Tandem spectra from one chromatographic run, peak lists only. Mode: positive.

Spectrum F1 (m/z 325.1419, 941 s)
S (above 25% of base peak):
191.0818; 307.1287
M (5-25%):
69.0345; 81.0343; 99.0448; 156.0654; 168.0475; 170.0635; 175.0872; 325.1400

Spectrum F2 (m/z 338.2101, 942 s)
S (above 25% of base peak):
98.0971; 167.1546; 195.1494; 223.1442; 320.1967
M (5-25%):
70.0662; 84.0816; 128.0710; 161.1076; 338.2076

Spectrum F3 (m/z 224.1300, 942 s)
S (above 25% of base peak):
206.1178; 224.1283
M (5-25%):
150.0915; 152.0708; 162.0916; 176.0379; 188.1074
W (below 5%):
77.0063; 148.0755

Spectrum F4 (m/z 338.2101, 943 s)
S (above 25% of base peak):
167.1545; 195.1495; 223.1445; 320.1969
M (5-25%):
84.0816; 98.0971; 128.0712; 161.1079; 241.1552; 338.2079

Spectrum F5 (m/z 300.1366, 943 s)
S (above 25% of base peak):
70.0661; 155.0817; 167.0817; 175.0867; 254.1287; 282.1239; 300.1344
M (5-25%):
139.0872; 157.0760; 179.0823

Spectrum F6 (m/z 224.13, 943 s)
S (above 25% of base peak):
206.1179; 224.1283
M (5-25%):
150.0914; 152.0707; 176.0378; 188.1070
W (below 5%):
77.0066; 155.9751; 162.0919; 200.9725

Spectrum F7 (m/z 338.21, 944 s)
S (above 25% of base peak):
167.1545; 195.1495; 223.1441
M (5-25%):
70.0661; 84.0817; 98.0971; 128.0710; 241.1550; 320.1972; 338.2067

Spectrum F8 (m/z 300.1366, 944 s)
S (above 25% of base peak):
70.0661; 155.0816; 175.0866; 282.1238; 300.1344
M (5-25%):
139.0867; 157.0762; 167.0818; 179.0825; 254.1282

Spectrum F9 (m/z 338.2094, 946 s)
S (above 25% of base peak):
98.0971; 167.1545; 195.1495; 223.1442
M (5-25%):
70.0661; 84.0816; 128.0709; 241.1554; 320.1968
W (below 5%):
338.2079

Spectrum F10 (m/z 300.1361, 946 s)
S (above 25% of base peak):
155.0817; 175.0868; 282.1239; 300.1347
M (5-25%):
70.0661; 139.0872; 157.0764; 167.0818; 179.0815; 254.1292

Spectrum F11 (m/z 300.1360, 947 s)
S (above 25% of base peak):
155.0818; 175.0867; 254.1288; 282.1239; 300.1342
M (5-25%):
70.0661; 139.0866; 157.0762; 167.0818; 179.0819

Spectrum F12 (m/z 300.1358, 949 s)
S (above 25% of base peak):
70.0661; 155.0816; 175.0869; 254.1289; 282.1239; 300.1346
M (5-25%):
139.0869; 157.0764; 167.0816; 179.0814

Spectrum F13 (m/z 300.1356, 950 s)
S (above 25% of base peak):
155.0817; 175.0867; 254.1288; 282.1240; 300.1344
M (5-25%):
70.0661; 139.0868; 157.0761; 167.0816; 179.0820

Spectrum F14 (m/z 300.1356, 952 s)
S (above 25% of base peak):
70.0662; 167.0820; 175.0873; 282.1238; 300.1342
M (5-25%):
139.0865; 155.0815; 157.0766; 179.0820; 254.1292

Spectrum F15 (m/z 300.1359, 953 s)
S (above 25% of base peak):
70.0662; 175.0873; 254.1289; 282.1242; 300.1345
M (5-25%):
139.0871; 155.0818; 157.0771; 167.0809; 185.0727

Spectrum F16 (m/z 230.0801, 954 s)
S (above 25% of base peak):
138.0220; 230.0801
M (5-25%):
126.0223; 132.8644

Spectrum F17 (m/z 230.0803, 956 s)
S (above 25% of base peak):
126.0225; 138.0222; 230.0803
W (below 5%):
220.0609

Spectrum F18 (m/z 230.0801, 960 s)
S (above 25% of base peak):
138.0219; 230.0798
M (5-25%):
126.0226
W (below 5%):
164.0378

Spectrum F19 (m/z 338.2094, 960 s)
S (above 25% of base peak):
128.0709; 167.1545; 195.1494; 223.1443
M (5-25%):
70.0661; 84.0816; 98.0972; 241.1549; 320.1966; 338.2075

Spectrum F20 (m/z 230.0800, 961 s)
S (above 25% of base peak):
138.0222; 230.0796
M (5-25%):
126.0227
W (below 5%):
68.9689; 122.9763; 136.1045; 157.1432; 164.0381; 194.8890

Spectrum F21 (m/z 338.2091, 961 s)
S (above 25% of base peak):
167.1545; 195.1496; 223.1444
M (5-25%):
70.0661; 84.0816; 98.0971; 128.0710; 241.1552; 320.1971; 338.2075

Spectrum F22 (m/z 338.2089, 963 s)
S (above 25% of base peak):
167.1545; 195.1494; 223.1445; 320.1968
M (5-25%):
70.0662; 84.0816; 98.0971; 128.0710; 241.1550; 338.2062

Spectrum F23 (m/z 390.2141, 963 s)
S (above 25% of base peak):
114.0555; 230.1027; 372.2019
M (5-25%):
184.0971; 248.1128; 354.1919
W (below 5%):
68.0506; 70.0661; 84.0815; 212.0920

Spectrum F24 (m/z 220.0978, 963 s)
S (above 25% of base peak):
174.0916; 202.0866; 220.0972
M (5-25%):
132.0814; 135.0922; 160.0756
W (below 5%):
174.0046

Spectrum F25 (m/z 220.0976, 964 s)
S (above 25% of base peak):
174.0916; 202.0865; 220.0970
M (5-25%):
132.0811; 135.0916
W (below 5%):
160.0757; 174.0042

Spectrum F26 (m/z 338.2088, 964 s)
S (above 25% of base peak):
128.0710; 167.1544; 195.1494; 223.1448; 320.1973
M (5-25%):
70.0661; 84.0817; 98.0971; 175.1236; 241.1552

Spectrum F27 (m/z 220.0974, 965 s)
S (above 25% of base peak):
174.0916; 202.0865; 220.0971
M (5-25%):
132.0811; 135.0919; 174.0049
W (below 5%):
160.0757

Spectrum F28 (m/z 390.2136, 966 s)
S (above 25% of base peak):
114.0555; 230.1026; 372.2021
M (5-25%):
70.0661; 86.0973; 184.0974; 218.0543; 248.1132; 340.8210; 354.1915

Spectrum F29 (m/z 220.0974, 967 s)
S (above 25% of base peak):
174.0916; 202.0865; 220.0970
M (5-25%):
132.0810; 135.0920; 174.0045
W (below 5%):
160.0758

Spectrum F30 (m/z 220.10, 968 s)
S (above 25% of base peak):
135.0920; 174.0916; 202.0865; 220.0970
M (5-25%):
132.0808; 174.0040
W (below 5%):
160.0757

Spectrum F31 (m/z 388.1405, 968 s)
S (above 25% of base peak):
70.0662; 245.0807; 262.1068; 286.1069; 287.0923; 304.1181; 328.1184; 370.1299
M (5-25%):
330.0966; 352.1181

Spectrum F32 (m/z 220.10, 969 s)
S (above 25% of base peak):
135.0919; 174.0916; 202.0865; 220.0970
M (5-25%):
132.0809; 160.0759; 174.0044

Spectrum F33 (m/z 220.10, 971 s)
S (above 25% of base peak):
135.0919; 174.0916; 202.0864; 220.0972
M (5-25%):
132.0811; 174.0044
W (below 5%):
160.0752

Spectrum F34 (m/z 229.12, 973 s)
S (above 25% of base peak):
86.0973; 98.0244; 183.1131
M (5-25%):
127.0506; 132.1026
W (below 5%):
70.0298; 115.0509

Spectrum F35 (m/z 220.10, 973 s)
S (above 25% of base peak):
135.0920; 174.0916; 202.0866; 220.0972
M (5-25%):
174.0048
W (below 5%):
110.0610; 132.0807

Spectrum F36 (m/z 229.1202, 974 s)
S (above 25% of base peak):
86.0973; 98.0244; 183.1131
M (5-25%):
127.0506
W (below 5%):
70.0297; 115.0508; 132.1022

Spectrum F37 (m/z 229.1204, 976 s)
S (above 25% of base peak):
86.0973; 98.0244; 183.1131
M (5-25%):
127.0504; 132.1021
W (below 5%):
70.0298; 115.0507

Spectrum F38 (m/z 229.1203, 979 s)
S (above 25% of base peak):
86.0973; 98.0244; 183.1131
M (5-25%):
127.0505
W (below 5%):
70.0298; 115.0507; 132.1021

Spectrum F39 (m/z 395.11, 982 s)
S (above 25% of base peak):
232.0793; 395.1103
M (5-25%):
184.0765; 185.0836; 204.0486; 266.0677
W (below 5%):
70.0661; 232.1025; 378.1926

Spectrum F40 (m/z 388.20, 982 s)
S (above 25% of base peak):
70.0662; 217.0497; 259.0602; 301.0709; 388.1976
M (5-25%):
114.0556; 230.1031; 329.1486; 352.1175; 370.1296

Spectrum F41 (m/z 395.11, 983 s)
S (above 25% of base peak):
232.0794; 395.1107
M (5-25%):
184.0754; 185.0839; 204.0479; 266.0668
W (below 5%):
70.0661; 126.0553; 217.0564; 353.0978

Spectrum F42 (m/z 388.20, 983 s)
S (above 25% of base peak):
70.0661; 217.0498; 259.0603; 301.0709; 388.1977
M (5-25%):
114.0554; 230.1019; 329.1501; 352.1175; 370.1273

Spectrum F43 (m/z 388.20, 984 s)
S (above 25% of base peak):
70.0661; 217.0497; 259.0605; 301.0708; 329.1498; 388.1978
M (5-25%):
114.0554; 230.1027; 352.1187; 370.1282

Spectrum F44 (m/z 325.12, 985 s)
S (above 25% of base peak):
69.0345; 156.0656; 168.0479; 170.0637
M (5-25%):
152.0537; 188.0380; 236.0753
W (below 5%):
70.0663; 150.0375; 325.1207

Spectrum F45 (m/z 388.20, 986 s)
S (above 25% of base peak):
70.0662; 114.0555; 217.0496; 259.0602; 301.0707; 329.1497; 388.1979
M (5-25%):
230.1016; 328.1656; 352.1182

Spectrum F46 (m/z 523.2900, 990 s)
S (above 25% of base peak):
181.0973; 295.1402
M (5-25%):
70.0661; 363.2024; 380.2290
W (below 5%):
116.0710; 125.1077; 153.1025; 267.1444; 408.2247

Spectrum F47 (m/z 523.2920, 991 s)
S (above 25% of base peak):
181.0973; 295.1403
M (5-25%):
70.0661; 125.1077; 363.2022; 380.2291
W (below 5%):
116.0711; 153.1024; 267.1450; 408.2256

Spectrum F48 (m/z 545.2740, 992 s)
S (above 25% of base peak):
462.1971; 545.2698
M (5-25%):
71.9733; 84.0814; 103.9706; 163.8278; 402.2129; 434.2098; 448.2162

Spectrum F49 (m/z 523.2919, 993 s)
S (above 25% of base peak):
181.0973; 295.1402
M (5-25%):
70.0661; 125.1076; 363.2025; 380.2292
W (below 5%):
116.0711; 153.1024; 267.1448; 408.2238

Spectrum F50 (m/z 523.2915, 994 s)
S (above 25% of base peak):
181.0973; 295.1402
M (5-25%):
70.0661; 125.1076; 363.2023; 380.2293
W (below 5%):
116.0711; 153.1024; 267.1457; 408.2245

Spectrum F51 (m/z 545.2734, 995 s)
S (above 25% of base peak):
462.1971; 545.2689
M (5-25%):
84.0816; 284.8306; 365.1424; 402.2104; 448.2160; 538.0018
W (below 5%):
271.9025; 445.4532

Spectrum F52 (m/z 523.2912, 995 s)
S (above 25% of base peak):
181.0973; 295.1402
M (5-25%):
70.0661; 125.1076; 363.2026; 380.2295
W (below 5%):
116.0712; 153.1024; 267.1451; 408.2247

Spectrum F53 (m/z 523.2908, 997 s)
S (above 25% of base peak):
181.0974; 295.1402
M (5-25%):
70.0661; 267.1452; 363.2027; 380.2297
W (below 5%):
116.0711; 125.1079; 153.1027; 408.2260

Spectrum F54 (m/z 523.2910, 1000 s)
S (above 25% of base peak):
181.0974; 295.1403
M (5-25%):
70.0661; 125.1076; 153.1025; 363.2017; 380.2293
W (below 5%):
116.0710; 267.1462; 408.2258

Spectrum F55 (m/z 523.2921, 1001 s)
S (above 25% of base peak):
181.0974; 295.1403
M (5-25%):
70.0661; 125.1074; 363.2029; 380.2296
W (below 5%):
116.0712; 153.1028; 267.1465; 408.2242

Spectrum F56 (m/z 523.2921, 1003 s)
S (above 25% of base peak):
181.0974; 295.1404
M (5-25%):
70.0661; 267.1464; 363.2029; 380.2292
W (below 5%):
125.1077; 153.1027; 408.2252

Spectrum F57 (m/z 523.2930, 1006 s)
S (above 25% of base peak):
181.0977; 295.1404
M (5-25%):
70.0661; 363.2015; 380.2292
W (below 5%):
86.0971; 125.1077; 267.1460; 408.2228

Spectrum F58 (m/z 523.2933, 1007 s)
S (above 25% of base peak):
181.0973; 295.1404
M (5-25%):
70.0661; 363.2028; 380.2286
W (below 5%):
127.1060; 153.1036; 161.9915; 166.9527

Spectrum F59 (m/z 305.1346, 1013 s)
S (above 25% of base peak):
305.1315
M (5-25%):
236.0230; 254.0344
W (below 5%):
52.0425; 70.0662; 147.9381

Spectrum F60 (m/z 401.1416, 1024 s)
S (above 25% of base peak):
130.0503; 204.1022; 205.1101; 236.0742
M (5-25%):
194.0274; 202.0870; 305.0960; 323.1067
W (below 5%):
70.0662; 84.0454

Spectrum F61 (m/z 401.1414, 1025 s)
S (above 25% of base peak):
130.0503; 204.1022; 205.1100; 236.0741
M (5-25%):
84.0456; 194.0274; 202.0865; 253.0648; 305.0953; 323.1062

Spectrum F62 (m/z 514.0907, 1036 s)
S (above 25% of base peak):
346.1038; 408.0596; 426.0710; 444.0801
M (5-25%):
230.0565; 328.0938
W (below 5%):
86.0974; 314.7699; 361.2960; 430.4375

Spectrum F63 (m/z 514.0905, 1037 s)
S (above 25% of base peak):
346.1047; 408.0596; 426.0701
M (5-25%):
70.0663; 81.0345; 230.0573; 328.0961; 444.0785
W (below 5%):
84.0453; 476.9674

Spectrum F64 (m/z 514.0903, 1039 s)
S (above 25% of base peak):
346.1039; 426.0706; 444.0807
M (5-25%):
230.0569; 328.0932; 408.0608
W (below 5%):
70.0661; 84.0451; 233.8869; 388.6852

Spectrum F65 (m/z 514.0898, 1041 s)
S (above 25% of base peak):
346.1031; 426.0703; 444.0820
M (5-25%):
230.0566; 267.9487; 328.0932; 364.1150; 408.0601; 461.9441; 488.5197

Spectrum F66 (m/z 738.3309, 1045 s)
S (above 25% of base peak):
610.2715; 738.3284
M (5-25%):
204.0533; 459.9818; 463.2180; 491.2103; 509.2213; 564.2656; 592.2601; 693.3038

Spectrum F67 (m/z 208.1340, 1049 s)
S (above 25% of base peak):
136.0760; 208.1335
M (5-25%):
134.0604; 135.0682; 148.0759; 162.0916; 164.1074; 190.1229
W (below 5%):
120.0811; 138.0916

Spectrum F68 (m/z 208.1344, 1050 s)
S (above 25% of base peak):
136.0760; 208.1335
M (5-25%):
135.0682; 148.0759; 162.0915; 164.1073; 190.1229
W (below 5%):
120.0812; 134.0603; 180.1379

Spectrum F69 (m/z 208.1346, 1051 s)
S (above 25% of base peak):
136.0760; 208.1335
M (5-25%):
134.0603; 135.0681; 148.0758; 162.0916; 164.1073; 190.1229
W (below 5%):
120.0811; 180.1387

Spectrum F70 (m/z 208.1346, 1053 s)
S (above 25% of base peak):
136.0760; 208.1334
M (5-25%):
134.0603; 135.0682; 148.0759; 162.0915; 164.1072; 190.1229
W (below 5%):
162.1273; 180.1386

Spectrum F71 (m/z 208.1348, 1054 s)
S (above 25% of base peak):
136.0759; 208.1334
M (5-25%):
134.0603; 135.0681; 148.0759; 162.0916; 164.1073; 190.1229
W (below 5%):
162.1276; 180.1386

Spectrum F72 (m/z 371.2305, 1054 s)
S (above 25% of base peak):
89.0605; 91.0581; 133.0862; 285.0100
M (5-25%):
73.0479; 355.0692
W (below 5%):
86.0973; 116.0713; 299.0618; 303.0219

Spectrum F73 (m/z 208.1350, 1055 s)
S (above 25% of base peak):
136.0759; 208.1334
M (5-25%):
134.0603; 135.0681; 148.0758; 162.0916; 164.1073; 190.1228
W (below 5%):
162.1280; 180.1383

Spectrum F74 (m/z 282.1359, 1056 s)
S (above 25% of base peak):
236.1283; 282.1335
M (5-25%):
57.0710; 93.0344; 114.0555; 198.0761
W (below 5%):
127.0759; 151.0759; 152.0705; 264.0333

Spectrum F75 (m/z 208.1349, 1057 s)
S (above 25% of base peak):
136.0760; 208.1334
M (5-25%):
134.0603; 135.0682; 148.0759; 162.0915; 164.1073; 190.1229
W (below 5%):
162.1277; 180.1386

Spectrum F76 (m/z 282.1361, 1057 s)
S (above 25% of base peak):
236.1283; 282.1340
M (5-25%):
57.0710; 93.0343; 114.0560; 198.0772
W (below 5%):
127.0767; 152.0710; 169.0865; 264.0358

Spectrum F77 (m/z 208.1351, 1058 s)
S (above 25% of base peak):
136.0759; 208.1334
M (5-25%):
134.0603; 135.0682; 148.0758; 162.0915; 164.1073; 190.1228
W (below 5%):
180.1382

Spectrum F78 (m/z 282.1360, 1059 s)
S (above 25% of base peak):
236.1282; 282.1334
M (5-25%):
57.0710; 93.0344; 114.0553; 198.0765; 264.0337
W (below 5%):
86.0975; 110.0605; 265.1077

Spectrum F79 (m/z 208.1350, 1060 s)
S (above 25% of base peak):
136.0759; 208.1333
M (5-25%):
134.0602; 135.0681; 148.0759; 162.0915; 164.1072; 190.1228
W (below 5%):
162.1279; 180.1387

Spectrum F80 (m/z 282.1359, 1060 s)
S (above 25% of base peak):
236.1282; 282.1335
M (5-25%):
57.0712; 93.0346; 114.0559; 198.0761
W (below 5%):
127.0760; 152.0717; 236.1493; 265.1082

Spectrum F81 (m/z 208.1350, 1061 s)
S (above 25% of base peak):
136.0760; 208.1334
M (5-25%):
134.0602; 135.0682; 148.0758; 162.0916; 164.1072; 190.1228
W (below 5%):
120.0812; 180.1381

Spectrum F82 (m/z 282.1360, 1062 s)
S (above 25% of base peak):
236.1285; 282.1334
M (5-25%):
57.0709; 93.0342; 114.0556; 198.0764
W (below 5%):
127.0760; 152.0706; 169.0848; 169.0978

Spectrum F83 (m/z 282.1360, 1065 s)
S (above 25% of base peak):
236.1283; 282.1337
M (5-25%):
57.0709; 93.0343; 114.0556; 198.0765
W (below 5%):
128.1496; 151.0514; 169.0857; 247.0972

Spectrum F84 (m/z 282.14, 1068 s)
S (above 25% of base peak):
236.1284
M (5-25%):
57.0710; 93.0343; 114.0554; 127.0762; 151.0505; 198.0772
W (below 5%):
73.8787; 193.0868; 235.8920

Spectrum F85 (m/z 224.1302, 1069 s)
S (above 25% of base peak):
164.1073; 224.1283
M (5-25%):
164.0708; 206.1176
W (below 5%):
120.0811; 138.0917

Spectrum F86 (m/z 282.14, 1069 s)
S (above 25% of base peak):
198.0773; 236.1284
M (5-25%):
93.0343; 114.0559; 127.0752; 151.0505; 152.0713; 169.0972; 206.2329; 247.0971

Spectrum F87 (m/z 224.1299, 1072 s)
S (above 25% of base peak):
164.1072; 224.1283
M (5-25%):
206.1178
W (below 5%):
138.0913; 164.0706

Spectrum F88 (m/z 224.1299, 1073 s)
S (above 25% of base peak):
164.1073; 224.1283
M (5-25%):
206.1178
W (below 5%):
138.0916

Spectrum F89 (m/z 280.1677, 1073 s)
S (above 25% of base peak):
175.1231; 192.1498; 234.1605; 238.1554; 280.1657
M (5-25%):
193.1340; 262.1561
W (below 5%):
120.0815; 137.0057; 262.0190

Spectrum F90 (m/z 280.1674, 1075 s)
S (above 25% of base peak):
175.1230; 192.1498; 234.1605; 238.1552; 280.1656
M (5-25%):
193.1337
W (below 5%):
84.0814; 123.0926; 177.1387; 262.1537

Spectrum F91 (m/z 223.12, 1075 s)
S (above 25% of base peak):
163.0949; 223.1160
M (5-25%):
162.0914; 205.1051
W (below 5%):
136.0723; 137.0794; 149.0237

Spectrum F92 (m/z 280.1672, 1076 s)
S (above 25% of base peak):
175.1232; 192.1498; 234.1605; 238.1552; 280.1659
M (5-25%):
193.1333; 262.1546
W (below 5%):
206.0842

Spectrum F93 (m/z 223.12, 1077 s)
S (above 25% of base peak):
163.0950; 223.1161
M (5-25%):
149.0237; 162.0914; 205.1055
W (below 5%):
136.0717

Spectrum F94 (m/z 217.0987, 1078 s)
S (above 25% of base peak):
72.0454; 100.0400; 118.0656; 175.0868
M (5-25%):
130.0654; 157.0763; 158.0602; 171.0920; 217.0970
W (below 5%):
199.0872

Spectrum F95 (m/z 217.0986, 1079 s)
S (above 25% of base peak):
72.0454; 100.0400; 118.0656; 175.0869
M (5-25%):
130.0654; 157.0762; 158.0602; 171.0918; 199.0872
W (below 5%):
217.0984

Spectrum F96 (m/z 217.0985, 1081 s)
S (above 25% of base peak):
72.0454; 100.0400; 118.0656; 158.0602; 175.0869
M (5-25%):
130.0655; 157.0764; 171.0919; 217.0980
W (below 5%):
199.0870

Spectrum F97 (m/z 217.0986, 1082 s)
S (above 25% of base peak):
72.0454; 100.0400; 118.0656; 175.0869
M (5-25%):
130.0654; 157.0763; 158.0603; 171.0919; 199.0874
W (below 5%):
217.0975

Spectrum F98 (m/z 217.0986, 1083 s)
S (above 25% of base peak):
72.0454; 100.0400; 118.0656; 157.0763; 158.0603; 175.0868
M (5-25%):
130.0654; 171.0917; 217.0970
W (below 5%):
199.0869

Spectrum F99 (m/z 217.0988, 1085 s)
S (above 25% of base peak):
72.0454; 100.0400; 118.0657; 175.0869
M (5-25%):
130.0655; 157.0763; 158.0603; 171.0920
W (below 5%):
199.0868; 217.0971

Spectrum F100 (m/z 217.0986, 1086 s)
S (above 25% of base peak):
72.0454; 100.0400; 118.0657; 175.0869
M (5-25%):
130.0655; 157.0764; 158.0603; 171.0918; 199.0866
W (below 5%):
217.0968

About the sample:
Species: Streptomyces coelicolor
Mass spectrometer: Diones UltiMate 3000
Preparation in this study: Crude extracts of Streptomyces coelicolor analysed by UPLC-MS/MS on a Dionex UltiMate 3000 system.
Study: Streptomyces data August 2019
Tags: Streptomyces
